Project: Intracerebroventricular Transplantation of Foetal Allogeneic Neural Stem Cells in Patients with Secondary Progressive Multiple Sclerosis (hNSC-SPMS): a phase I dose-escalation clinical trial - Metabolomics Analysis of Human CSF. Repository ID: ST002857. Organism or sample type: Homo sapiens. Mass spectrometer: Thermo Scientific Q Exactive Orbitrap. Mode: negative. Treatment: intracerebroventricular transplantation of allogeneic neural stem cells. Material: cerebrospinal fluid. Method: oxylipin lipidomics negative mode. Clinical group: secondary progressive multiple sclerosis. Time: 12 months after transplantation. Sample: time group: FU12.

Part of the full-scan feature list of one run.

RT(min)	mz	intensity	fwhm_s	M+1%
2.32	406.0210	9.2e4	3	18
2.32	506.0371	8.8e4	3	21
2.32	150.9877	7.3e4	3	-
2.32	405.1920	6.2e4	2	-
2.32	361.0236	5.0e4	3	-
2.32	323.0543	4.6e4	3	-
2.32	329.1762	4.4e4	2	-
2.32	171.0192	3.9e4	148	-
2.32	576.1160	3.8e4	1	-
2.32	385.9636	3.8e4	3	-
2.32	329.0735	3.6e4	2	-
2.32	303.1454	3.4e4	4	-
2.32	243.0879	3.4e4	3	-
2.32	363.0241	3.1e4	3	-
2.32	395.9921	3.1e4	3	-
2.32	315.0834	3.0e4	2	-
2.32	277.0934	2.4e4	2	-
2.32	487.1830	2.4e4	1	-
2.32	404.0417	2.2e4	2	-
2.32	118.0578	2.0e4	34	-
2.33	301.0060	1.4e5	4	-
2.33	364.0217	7.0e4	3	-
2.33	259.0828	5.4e4	5	-
2.33	341.0648	4.7e4	3	-
2.33	302.0056	2.9e4	3	-
2.33	313.1662	2.4e4	17	-
2.33	153.0548	2.3e4	23	-
2.33	280.9898	2.2e4	2	-
2.33	303.0030	2.1e4	2	-
2.33	157.0610	2.0e4	6	-
2.33	224.0614	3.4e4	25	-
2.33	282.9947	2.9e4	3	-
2.33	353.0139	2.9e4	2	-
2.34	300.0256	9.7e4	3	-
2.34	301.0234	7.1e4	3	-
2.34	261.5387	3.2e4	4	-
2.34	225.9153	2.4e4	49	-
2.34	199.0219	2.3e4	63	-
2.34	198.1130	2.0e4	58	-
2.34	292.9954	2.0e4	2	-
2.34	181.0864	2.0e4	15	-
2.35	200.8806	2.2e4	4	-
2.35	329.9010	2.1e4	66	-
2.36	245.1396	3.6e4	18	-
2.36	671.1000	2.1e4	5	-
2.37	407.2079	1.6e5	2	24
2.37	183.0041	8.0e4	5	-
2.37	257.1396	5.0e4	23	-
2.37	226.9971	3.3e4	71	-
2.37	239.4457	2.1e4	3	-
2.39	428.0930	3.0e4	3	-
2.40	465.2128	2.5e4	3	-
2.40	411.1582	1.9e5	4	26
2.40	235.9260	7.4e4	71	-
2.40	210.9499	2.2e4	74	-
2.40	186.9289	2.0e4	25	-
2.41	185.1176	1.3e5	116	-
2.41	283.0862	4.0e4	3	-
2.41	301.1662	2.0e4	5	-
2.42	535.9969	3.1e5	2	38
2.42	226.0065	1.9e5	3	-
2.42	385.9618	1.0e5	3	20
2.42	343.9619	8.9e4	3	-
2.42	485.9777	8.2e4	3	-
2.42	240.0641	7.1e4	79	-
2.42	377.9294	4.4e4	3	-
2.42	232.9884	3.2e4	71	-
2.42	331.0711	3.0e4	2	-
2.42	178.9483	2.5e4	75	-
2.42	182.1180	2.2e4	62	-
2.42	168.0658	2.2e4	50	-
2.42	493.0697	2.1e4	72	-
2.42	242.0377	1.6e5	3	-
2.42	227.0041	1.4e5	3	-
2.42	291.0161	1.4e5	2	-
2.42	365.9039	1.0e5	3	20
2.42	277.0158	1.0e5	3	-
2.42	357.0076	1.0e5	3	-
2.42	375.9328	9.5e4	3	-
2.42	331.0091	8.0e4	3	-
2.42	287.0448	7.2e4	3	-
2.42	118.9256	6.7e4	5	-
2.42	309.0141	6.3e4	3	-
2.42	340.9639	6.1e4	2	-
2.42	279.0129	4.5e4	2	-
2.42	342.9642	4.1e4	2	-
2.42	383.9825	3.6e4	2	-
2.42	507.9591	3.2e4	1	-
2.42	756.0749	3.0e4	2	-
2.42	344.9606	2.7e4	2	-
2.42	339.9556	2.6e4	2	-
2.42	189.9563	2.4e4	56	-
2.42	149.0598	2.4e4	29	-
2.42	355.0284	2.4e4	2	-
2.42	330.9352	2.3e4	1	-
2.42	290.9406	2.2e4	63	-
2.43	300.0256	1.4e5	3	-
2.43	301.0235	1.1e5	3	-
2.43	223.3756	1.1e5	3	-
2.43	222.6783	7.6e4	3	-
2.43	447.0644	4.7e4	13	-
2.43	136.9313	2.0e4	58	-
2.43	222.6823	7.2e4	3	-
2.43	353.0137	3.3e4	1	-
2.43	367.0139	2.9e4	1	-
2.43	333.9633	2.8e4	32	-
2.43	236.9121	2.4e4	47	-
2.43	227.2014	2.4e4	65	-
2.44	232.9978	6.0e4	141	-
2.44	102.9475	2.3e4	70	-
2.44	403.1976	2.1e4	3	-
2.45	270.0788	1.4e5	2	20
2.45	227.1287	5.6e4	50	-
2.45	327.9742	3.4e4	3	-
2.46	289.1660	3.9e4	4	-
2.47	201.1128	1.6e5	9	10
2.47	223.0944	2.6e4	5	-
2.47	200.8584	2.3e4	56	-
2.47	139.9070	2.2e4	38	-
2.47	322.0506	2.1e4	3	-
2.47	381.2034	1.0e5	4	23
2.48	301.0060	1.6e5	3	-
2.48	152.0344	6.3e4	3	-
2.48	302.0056	2.9e4	3	-
2.48	282.9949	2.8e4	8	-
2.48	303.0030	2.0e4	3	-
2.49	118.9257	6.3e4	26	-
2.49	375.0249	2.7e4	8	-
2.50	159.1018	8.9e4	7	-
2.50	296.1482	3.1e4	2	-
2.51	223.3755	2.5e4	4	-
2.52	229.0539	8.8e4	2	-
2.53	300.0257	1.0e5	3	-
2.55	241.1084	4.3e4	46	-
2.55	125.8720	2.5e4	36	-
2.55	239.9030	3.7e4	71	-
2.55	397.2056	2.7e4	2	-
2.56	227.0925	2.0e4	51	-
2.57	237.0439	3.0e4	4	-
2.57	409.2233	2.2e4	2	-
2.57	359.1503	2.1e4	2	-
2.57	207.9308	4.8e4	65	-
2.57	239.1288	2.4e4	18	-
2.58	417.2133	4.2e4	7	-
2.58	206.9723	3.3e4	71	-
2.61	152.0344	6.6e4	3	-
2.61	179.9356	2.7e4	52	-
2.62	487.2553	6.4e4	4	-
2.62	253.9551	4.1e4	65	-
2.63	367.1588	5.5e4	2	-
2.63	127.0389	3.1e4	7	-
2.63	287.1506	2.3e4	18	-
2.63	271.1554	5.4e4	8	-
2.65	152.9672	3.4e4	2	-
2.65	385.9619	3.3e4	3	-
2.65	213.0254	2.0e4	3	-
2.65	287.0447	3.2e5	2	-
2.65	242.0378	2.1e5	2	10
2.65	211.0460	2.0e5	2	-
2.65	243.0358	1.7e5	2	-
2.65	168.9986	1.1e5	2	-
2.65	371.1900	6.9e4	2	-
2.65	242.9434	6.9e4	95	-
2.65	151.9875	5.5e4	2	-
2.65	288.0437	4.2e4	2	-
2.65	277.0159	4.0e4	2	-
2.65	152.9847	3.4e4	3	-
2.65	485.9781	3.1e4	2	-
2.65	343.9620	3.0e4	2	-
2.65	289.0415	2.9e4	2	-
2.65	365.9037	2.5e4	2	-
2.65	285.1710	2.2e4	24	-
2.69	249.9782	2.2e5	69	-
2.69	355.1767	2.3e4	3	-
2.70	243.0696	1.2e5	2	-
2.71	267.0725	2.9e4	85	-
2.71	104.9267	2.1e4	63	-
2.72	339.1817	2.3e4	2	-
2.73	239.9493	2.3e4	65	-
2.74	215.1286	1.3e5	10	-
2.74	303.1816	5.0e4	2	-
2.75	160.8919	6.9e4	148	-
2.75	159.8930	6.3e4	148	-
2.75	127.0386	2.6e4	4	-
2.75	183.9123	2.3e4	49	-
2.76	245.0832	3.8e4	2	-
2.76	181.8968	2.6e4	37	-
2.76	237.1107	2.0e4	8	-
2.77	431.2289	1.0e5	6	20
2.77	353.1179	2.6e4	4	-
2.77	257.9137	2.0e4	49	-
2.79	152.9776	5.4e4	71	-
2.79	339.9196	3.1e4	66	-
2.80	354.1907	2.1e4	4	-
2.81	310.1639	1.6e5	3	17
2.81	264.1584	6.6e4	3	-
2.81	300.1350	4.1e4	3	-
2.81	225.1495	3.2e4	5	-
2.81	303.9890	1.4e5	71	-
2.81	237.0439	3.7e4	4	-
2.81	196.1338	2.0e4	11	-
2.82	127.0389	3.1e4	12	-
2.82	230.9557	2.0e4	55	-
2.83	226.9867	7.5e4	5	-
2.83	166.0499	4.1e4	7	-
2.85	300.0257	1.6e5	2	-
2.85	301.0234	1.1e5	3	-
2.85	345.0323	4.6e4	2	-
2.85	353.0138	4.3e4	2	-
2.85	367.0141	3.7e4	2	-
2.87	223.3756	2.5e4	5	-
2.87	255.1604	2.4e4	62	-
2.87	239.4452	2.1e4	8	-
2.89	161.8932	4.1e4	148	-
2.89	251.0962	3.3e4	7	-
2.89	180.9232	2.3e4	66	-
2.89	369.1745	2.9e4	2	-
2.89	222.6791	2.2e4	9	-
2.92	118.9256	5.1e4	2	-
2.93	288.9368	2.0e4	61	-
2.94	179.0707	4.5e4	7	-
2.96	118.9256	4.9e4	2	-
2.97	304.0399	3.8e4	4	-
2.97	269.1397	2.3e4	11	-
2.99	214.1526	5.0e4	8	-
2.99	273.1710	6.3e4	12	-
2.99	118.9256	5.7e4	6	-
3.01	289.0695	3.5e4	5	-
3.01	409.2351	3.3e4	5	-
3.01	304.9646	2.3e4	2	-
3.01	127.0388	2.7e4	4	-
3.01	377.0040	2.5e4	3	-
3.02	221.0817	2.0e5	4	12
3.03	302.0053	8.0e4	3	-
3.03	303.0027	5.8e4	3	-
3.03	347.0115	5.4e4	2	-
3.03	223.3756	2.2e4	6	-
3.04	282.9952	5.1e4	4	-
3.04	281.1371	4.3e4	8	-
3.06	300.0257	4.7e4	3	-
3.06	211.1335	2.9e4	13	-
3.06	164.8947	4.1e4	74	-
3.06	299.1867	3.2e4	8	-
3.07	317.1971	5.9e4	2	-
3.07	116.9198	4.9e4	85	-
3.07	134.8639	2.8e4	84	-
3.08	115.9195	3.1e5	90	-
3.08	375.0248	2.2e5	3	27
3.08	357.0142	1.0e5	4	25
3.10	229.1443	1.1e5	8	14
3.10	439.1531	3.7e4	9	-
3.10	315.0582	2.2e5	3	-
3.10	351.0347	9.8e4	2	23
3.10	403.9461	9.2e4	3	22
3.10	291.0162	7.6e4	3	-
3.10	300.0429	5.8e4	2	-
3.10	413.9749	5.5e4	3	-
3.10	316.0570	4.6e4	2	-
3.10	295.1553	4.5e4	3	-
3.10	385.0216	3.3e4	2	-
3.10	359.0222	2.9e4	2	-
3.11	511.2916	6.2e4	2	-
3.11	317.0545	3.3e4	2	-
3.11	365.0347	2.3e4	2	-
3.12	239.0923	1.8e5	3	11
3.12	195.1021	5.3e4	4	-
3.12	261.0746	2.6e4	3	-
3.14	249.1132	5.2e4	6	-
3.14	217.1123	3.3e4	54	-
3.14	256.1919	1.1e5	2	16
3.14	221.9830	2.7e4	67	-
3.16	289.1060	3.6e4	7	-
3.16	223.3756	2.2e4	7	-
3.16	221.1181	1.2e5	7	13
3.16	222.6790	2.1e4	4	-
3.17	210.1497	2.2e4	3	-
3.19	215.1649	6.4e4	10	-
3.20	195.1386	2.4e4	3	-
3.21	315.1814	6.8e4	5	18
3.22	209.1543	1.6e5	3	17
3.23	253.1446	8.1e4	4	-
3.23	324.2181	5.7e4	2	-
3.23	321.1321	2.7e4	3	-
3.25	271.1916	2.4e4	12	-
3.26	299.0268	3.1e5	6	-
3.26	193.0864	1.0e5	3	-
3.26	300.0257	6.4e4	5	-
3.26	327.1817	2.2e4	14	-
3.26	173.0298	2.2e4	65	-
3.26	429.0297	2.1e4	2	-
3.27	209.0667	4.2e4	77	-
3.27	427.0326	3.3e4	5	-
3.27	176.9615	2.0e4	21	-
3.27	359.0219	6.1e4	2	-
3.27	255.0546	5.6e4	3	-
3.27	301.0236	4.6e4	7	-
3.27	343.0524	2.3e4	1	-
3.28	316.0572	2.1e5	2	-
3.28	403.9460	1.6e5	3	25
3.28	413.9749	1.3e5	2	21
3.28	686.0127	1.2e5	2	44
3.28	301.0407	1.1e5	2	-
3.28	180.9726	1.1e5	72	-
3.28	434.9913	9.3e4	2	35
3.28	370.9775	8.0e4	2	-
3.28	684.0364	6.8e4	2	-
3.28	292.0149	6.2e4	2	-
3.28	118.9256	5.8e4	18	-
3.28	293.0129	5.5e4	2	-
3.28	296.5102	4.9e4	3	-
3.28	559.9966	4.5e4	2	-
3.28	399.0101	4.2e4	2	-
3.28	431.0314	3.6e4	4	-
3.28	405.0893	3.6e4	2	-
3.28	405.0532	3.4e4	2	-
3.28	486.9495	3.2e4	1	-
3.28	405.0273	3.0e4	2	-
3.28	383.0327	2.7e4	2	-
3.28	282.9950	2.7e4	4	-
3.28	487.9485	2.5e4	2	-
3.28	283.0861	2.4e4	4	-
3.28	205.9880	2.3e4	63	-
3.28	226.0284	2.3e4	2	-
3.28	300.0429	2.4e5	2	13
3.28	385.0237	2.4e5	2	24
3.28	320.0326	1.9e5	2	16
3.28	287.0447	1.5e5	2	-
3.28	357.0154	1.2e5	2	23
3.28	272.9926	1.0e5	2	-
3.28	301.0057	9.5e4	2	-
3.28	419.9606	9.1e4	2	-
3.28	208.9750	9.0e4	2	-
3.28	418.9623	8.8e4	2	-
3.28	321.0301	8.5e4	2	-
3.28	227.9860	7.9e4	2	-
3.28	421.0845	7.9e4	2	-
3.28	454.9816	7.8e4	2	34
3.28	297.5827	7.4e4	2	-
3.28	461.9599	6.9e4	2	-
3.28	371.9754	6.7e4	2	-
3.28	527.0206	6.4e4	2	-
3.28	317.6266	6.2e4	2	-
3.28	561.9758	6.0e4	2	40
3.28	228.9834	5.8e4	2	-
3.28	245.9965	5.8e4	2	-
3.28	400.9895	5.7e4	2	-
3.28	420.9584	5.0e4	2	45
3.28	397.0034	4.5e4	2	-
3.28	223.3755	4.2e4	5	-
3.28	453.0124	4.2e4	2	-
3.28	385.0117	3.9e4	2	-
3.28	364.9312	3.9e4	1	-
3.28	215.0044	3.7e4	3	-
3.28	355.0287	3.6e4	2	-
3.28	507.0310	3.6e4	2	-
3.28	393.0532	3.5e4	2	-
3.28	446.9949	3.5e4	2	-
3.28	246.9942	3.3e4	3	-
3.28	436.9702	3.3e4	2	-
3.28	416.9620	3.3e4	2	-
3.28	368.9771	3.0e4	2	-
3.28	222.6791	2.8e4	5	-
3.28	463.9567	2.7e4	3	-
3.28	330.2369	2.7e4	3	-
3.28	367.0348	2.5e4	2	-
3.28	345.0318	2.3e4	2	-
3.28	438.9657	2.1e4	1	-
3.28	280.9889	2.1e4	9	-
3.28	408.9333	2.0e4	2	-
3.28	377.2731	2.0e4	14	-
3.28	457.9650	2.0e4	2	-
3.28	415.0142	2.0e4	1	-
3.29	375.0246	1.4e5	3	23
3.29	154.9463	8.4e4	2	-
3.29	159.9782	4.5e4	69	-
3.29	285.2072	3.0e4	12	-
3.29	377.0039	2.5e4	1	-
3.29	137.0264	2.4e4	63	-
3.29	409.9317	2.2e4	2	-
3.29	104.9525	2.1e4	8	-
3.29	227.1650	1.2e5	7	17
3.30	261.0986	2.7e4	11	-
3.31	191.1071	2.8e4	5	-
3.32	177.0914	4.2e4	3	-
3.33	420.2507	2.2e4	3	-
3.34	374.2450	3.4e4	2	-
3.34	288.9366	2.1e4	4	-
3.35	204.9400	2.3e4	56	-
3.36	329.2337	1.9e5	5	20
3.36	324.2180	6.5e4	2	-
3.39	307.0348	3.2e5	5	-
3.39	355.0285	2.9e5	6	-
3.39	463.2342	2.8e5	4	-
3.39	118.9255	1.1e5	5	-
3.39	338.9846	3.1e5	6	-
3.39	224.6755	2.8e5	4	-
3.39	277.0337	2.0e5	4	-
3.39	241.4466	1.9e5	3	-
3.39	600.0264	1.8e5	3	-
3.39	384.9497	1.8e5	3	-
